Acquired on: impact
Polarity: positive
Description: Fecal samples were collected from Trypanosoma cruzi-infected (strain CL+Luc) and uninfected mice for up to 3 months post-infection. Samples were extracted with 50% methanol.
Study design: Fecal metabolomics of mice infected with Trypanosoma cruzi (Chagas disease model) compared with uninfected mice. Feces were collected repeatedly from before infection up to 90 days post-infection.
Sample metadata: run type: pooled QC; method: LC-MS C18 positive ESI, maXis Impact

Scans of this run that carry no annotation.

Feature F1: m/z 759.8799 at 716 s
[132.1070,40]
[175.1376,30]
[226.9514,63]
[389.2488,25]
[431.2771,42]
[438.7971,26]
[467.3022,29]
[489.3200,25]
[518.3342,31]
[525.3483,30]
[525.8508,25]
[714.7376,29]
[725.4955,29]
[737.4959,65]
[740.1550,37]
[740.2471,30]
[740.5145,100]
[740.8566,34]

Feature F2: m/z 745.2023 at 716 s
[157.1263,3]
[438.2887,3]
[703.4694,4]
[703.9540,4]
[725.4981,84]
[725.8343,100]
[726.1672,64]
[726.5005,35]
[726.8370,9]
[727.1708,4]
[728.7496,4]
[737.4829,3]
[741.5204,8]
[742.5107,3]
[742.7507,4]
[743.0119,6]
[743.2561,8]
[743.5125,5]

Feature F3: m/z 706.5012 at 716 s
[692.4632,11]
[692.7140,9]
[692.9602,11]
[693.2202,9]
[693.4651,9]
[702.7236,4]
[702.9888,6]
[703.2284,7]
[703.4716,82]
[703.5851,4]
[703.7218,100]
[703.9720,92]
[704.0987,4]
[704.2230,61]
[704.3723,3]
[704.4767,25]
[704.7269,8]
[704.9767,4]

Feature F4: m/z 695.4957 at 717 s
[226.9519,3]
[681.4589,5]
[681.7078,7]
[681.9523,3]
[682.2166,2]
[692.2115,2]
[692.4647,72]
[692.5356,3]
[692.6369,4]
[692.7141,100]
[692.8287,2]
[692.9662,78]
[693.0596,2]
[693.0946,2]
[693.2184,55]
[693.4697,27]
[693.7105,9]
[693.9721,4]

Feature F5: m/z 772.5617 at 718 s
[158.9662,58]
[216.9306,36]
[226.9543,52]
[361.2242,52]
[438.2913,61]
[482.3209,70]
[496.3345,37]
[518.3547,37]
[525.3458,48]
[725.5012,99]
[725.8326,100]
[726.1594,100]
[744.8514,54]
[745.8461,43]

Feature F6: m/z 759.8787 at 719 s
[226.9520,100]
[373.2394,64]
[380.2489,96]
[402.2593,80]
[409.2749,97]
[431.2804,60]
[447.2985,64]
[460.3032,84]
[467.3122,69]
[467.8163,79]
[489.3225,95]
[489.8376,61]
[554.3757,83]
[679.4642,80]
[721.4859,59]
[737.5005,63]
[740.1758,54]
[740.5052,96]

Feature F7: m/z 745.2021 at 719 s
[409.7661,8]
[438.2935,10]
[447.2945,10]
[467.3075,11]
[496.3279,9]
[505.3316,11]
[525.3496,10]
[554.3685,9]
[725.4965,78]
[725.8356,100]
[726.1685,53]
[726.5010,36]
[726.8276,9]
[729.2371,10]
[737.5012,8]
[743.0128,12]
[743.2545,14]
[743.5131,10]

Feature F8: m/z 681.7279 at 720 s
[158.9659,67]
[170.0337,44]
[577.3899,38]
[667.4548,41]
[678.2086,76]
[678.4520,69]
[678.7031,94]
[678.9500,39]
[679.4609,100]

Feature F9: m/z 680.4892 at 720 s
[170.0352,21]
[175.0406,17]
[226.9523,40]
[518.3503,22]
[666.1992,40]
[676.9694,22]
[677.2108,60]
[677.4036,33]
[677.4661,100]
[677.7198,54]
[677.9637,63]
[678.2005,74]
[678.4523,56]
[678.7111,21]

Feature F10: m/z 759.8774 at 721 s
[117.0938,63]
[226.9578,72]
[375.2310,69]
[380.7484,78]
[409.2660,84]
[431.2766,63]
[438.2864,60]
[438.7906,60]
[467.3085,100]
[518.3400,85]
[518.8463,81]
[547.3563,63]
[547.8718,64]
[737.4897,75]
[739.9949,64]
[740.2524,87]
[740.4954,85]
[758.2590,60]

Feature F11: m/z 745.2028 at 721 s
[389.2516,25]
[409.2678,33]
[438.2887,40]
[447.2946,20]
[467.3106,28]
[467.8104,20]
[496.3324,38]
[496.8397,21]
[525.3550,17]
[554.3719,19]
[621.4204,20]
[725.4998,79]
[725.8358,100]
[726.1694,64]
[726.5041,34]
[743.0067,19]
[743.2581,21]
[743.5070,18]

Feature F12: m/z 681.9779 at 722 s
[158.9658,51]
[226.9537,43]
[388.2421,47]
[409.2649,32]
[424.2752,56]
[439.7848,33]
[467.2963,32]
[468.3108,35]
[606.4064,38]
[665.9448,56]
[666.2036,37]
[670.7097,34]
[678.4465,94]
[678.9662,33]
[679.4678,100]
[680.4279,33]
[680.4747,62]

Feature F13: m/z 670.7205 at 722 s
[117.0926,21]
[176.0675,20]
[439.2692,17]
[440.2779,17]
[606.3925,21]
[656.4587,36]
[666.9561,44]
[667.2015,100]
[667.4483,80]
[667.6988,53]
[667.7823,24]
[668.4422,21]

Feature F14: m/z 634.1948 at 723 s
[158.9710,70]
[170.0339,50]
[216.9274,32]
[226.9551,100]
[351.2277,33]
[460.2976,29]
[467.3199,47]
[548.3504,30]
[632.4051,37]

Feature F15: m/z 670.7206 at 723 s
[170.0355,35]
[226.9537,77]
[395.2596,35]
[446.3012,33]
[460.3058,36]
[461.2888,36]
[497.3272,40]
[504.3207,39]
[634.4106,30]
[667.1947,100]
[667.4435,69]
[667.7117,71]

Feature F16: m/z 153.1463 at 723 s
[96.0861,100]
[98.0884,46]
[110.0923,41]
[111.0951,41]
[125.1103,82]

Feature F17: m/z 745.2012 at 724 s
[186.1274,46]
[380.2491,50]
[409.2708,58]
[438.2915,90]
[467.3117,85]
[467.8120,61]
[496.3349,70]
[496.8338,48]
[525.3536,68]
[554.3743,55]
[679.4591,46]
[725.4984,72]
[725.8338,100]
[726.1736,64]
[729.2427,57]
[729.4948,59]
[737.5003,55]
[743.2593,56]

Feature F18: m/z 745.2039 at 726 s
[380.2486,46]
[409.2647,41]
[409.7710,35]
[438.2906,68]
[447.2924,46]
[467.3140,100]
[467.8156,39]
[496.3330,60]
[496.8341,39]
[525.3528,56]
[554.3773,39]
[679.4628,38]
[725.4987,46]
[725.8319,55]
[729.4898,35]
[737.5105,49]
[743.0038,52]
[743.2468,40]

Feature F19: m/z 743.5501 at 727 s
[380.2486,15]
[389.2552,17]
[409.2697,21]
[438.2893,24]
[447.2940,18]
[467.3114,24]
[525.3508,19]
[525.8553,15]
[554.3706,18]
[563.3785,15]
[729.2466,19]
[737.5062,19]
[740.0023,37]
[740.2505,74]
[740.4971,100]
[740.7462,53]
[741.0047,17]
[741.2382,16]

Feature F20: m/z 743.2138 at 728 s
[380.2487,19]
[409.2703,26]
[438.2898,34]
[467.3152,30]
[496.3318,32]
[496.8365,22]
[525.3517,22]
[621.4235,19]
[728.9860,17]
[729.2484,21]
[729.4911,18]
[737.5055,21]
[739.9986,62]
[740.1799,17]
[740.2450,84]
[740.4966,100]
[740.7482,55]
[740.9921,19]

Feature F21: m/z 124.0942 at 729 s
[79.0582,6]
[83.0649,31]
[94.0652,4]
[95.0569,6]
[106.0688,17]
[107.0639,8]
[120.0850,5]
[121.0922,13]
[122.1002,70]
[124.0912,100]

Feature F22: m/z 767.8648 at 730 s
[216.9231,2]
[226.9538,9]
[744.8465,83]
[745.1835,100]
[745.3284,2]
[745.4143,2]
[745.5179,67]
[745.7581,2]
[745.8524,36]
[746.1866,15]
[746.5217,4]
[751.2614,2]
[764.2020,2]
[764.5303,3]
[765.1951,2]
[765.2880,2]
[765.5189,3]
[765.7692,2]

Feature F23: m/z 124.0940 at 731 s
[62.9343,2]
[66.0396,3]
[79.0576,6]
[80.0553,2]
[82.0713,3]
[83.0654,26]
[84.0638,2]
[95.0515,3]
[105.0505,6]
[106.0525,3]
[106.0690,13]
[107.0724,14]
[108.0755,4]
[110.0868,4]
[120.0845,8]
[121.0920,25]
[122.1002,47]
[124.0906,100]

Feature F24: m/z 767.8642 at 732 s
[158.9678,5]
[226.9547,25]
[362.9281,6]
[430.9174,4]
[744.8480,88]
[745.1833,100]
[745.5183,74]
[745.8533,34]
[746.1865,18]
[746.5214,6]
[746.8580,2]
[764.1849,2]
[764.5331,2]
[764.8690,2]
[765.0226,2]
[765.2601,2]
[765.5188,2]
[765.7621,2]

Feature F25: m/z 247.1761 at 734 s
[124.0903,100]
[125.0959,5]
[148.0906,20]
[165.1161,15]
